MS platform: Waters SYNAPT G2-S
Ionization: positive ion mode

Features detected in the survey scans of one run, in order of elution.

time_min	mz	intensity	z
5.14	223.054	6.9e2	-
5.14	199.021	6.2e2	-
5.14	201.073	5.5e2	-
5.14	337.252	5.3e2	-
5.14	258.131	4.2e2	-
5.14	159.029	4.0e2	-
5.16	163.058	7.3e2	-
5.16	262.037	6.9e2	-
5.16	166.067	6.0e2	-
5.16	164.994	4.2e2	-
5.18	187.045	1.8e3	-
5.18	216.031	7.1e2	-
5.18	183.074	5.5e2	-
5.18	186.087	4.8e2	-
5.18	243.134	4.1e2	-
5.19	157.061	1.0e3	-
5.19	398.023	9.2e2	-
5.19	331.075	5.0e2	1
5.19	307.136	4.6e2	-
5.19	383.093	4.0e2	-
5.21	293.121	2.2e3	1
5.21	181.037	1.1e3	-
5.21	343.062	9.7e2	-
5.21	132.102	7.5e2	-
5.21	245.149	5.9e2	-
5.21	267.132	4.5e2	-
5.21	365.048	3.9e2	-
5.23	285.155	1.7e3	-
5.23	203.019	7.3e2	-
5.23	229.129	5.1e2	-
5.23	323.110	5.1e2	-
5.23	381.018	4.1e2	-
5.24	141.066	7.8e2	-
5.24	111.055	7.2e2	-
5.26	309.095	1.4e3	-
5.26	261.122	1.2e3	-
5.26	252.064	1.1e3	-
5.26	254.110	9.7e2	-
5.26	166.097	6.6e2	-
5.26	333.139	6.1e2	-
5.26	349.115	4.7e2	-
5.28	255.133	1.9e3	1
5.28	240.123	1.6e3	-
5.28	269.111	1.0e3	-
5.28	174.123	5.1e2	-
5.28	459.136	4.6e2	-
5.30	249.023	1.0e3	-
5.30	705.378	5.8e2	-
5.30	100.076	5.5e2	-
5.30	306.047	4.0e2	-
5.30	187.107	3.8e2	-
5.31	130.050	1.7e3	-
5.31	146.081	8.6e2	-
5.31	146.118	7.8e2	-
5.31	239.138	7.3e2	-
5.31	227.043	5.9e2	-
5.31	199.107	5.4e2	-
5.31	194.042	5.2e2	-
5.33	144.102	1.1e3	-
5.33	264.999	7.5e2	-
5.33	176.128	6.6e2	-
5.33	227.041	6.5e2	-
5.33	174.087	6.0e2	-
5.33	294.180	6.0e2	-
5.33	195.113	4.9e2	-
5.33	266.122	4.0e2	-
5.35	280.166	6.4e2	-
5.35	240.268	4.4e2	-
5.35	114.055	3.8e2	-
5.36	240.053	2.1e3	-
5.36	221.128	1.1e3	1
5.36	222.042	6.3e2	-
5.38	304.164	2.2e3	-
5.38	110.071	1.6e3	1
5.38	156.076	9.6e2	-
5.38	290.122	6.0e2	-
5.38	307.099	5.6e2	-
5.38	252.158	4.1e2	-
5.38	276.160	3.9e2	-
5.41	152.082	1.1e3	-
5.41	180.077	6.6e2	-
5.41	216.084	6.1e2	-
5.41	241.048	4.3e2	-
5.41	282.182	4.0e2	-
5.41	125.071	4.0e2	-
5.43	101.071	2.2e3	-
5.43	238.073	9.4e2	-
5.43	153.040	7.7e2	-
5.43	279.169	7.2e2	-
5.43	209.127	7.0e2	-
5.44	102.055	5.0e2	-
5.44	246.158	4.1e2	-
5.46	325.087	1.4e3	-
5.46	200.101	3.9e2	-
5.46	178.087	3.8e2	-
5.48	215.138	2.2e3	1
5.48	282.179	5.8e2	-
5.48	104.071	5.7e2	-
5.48	178.085	4.1e2	-
5.50	346.053	7.6e2	1
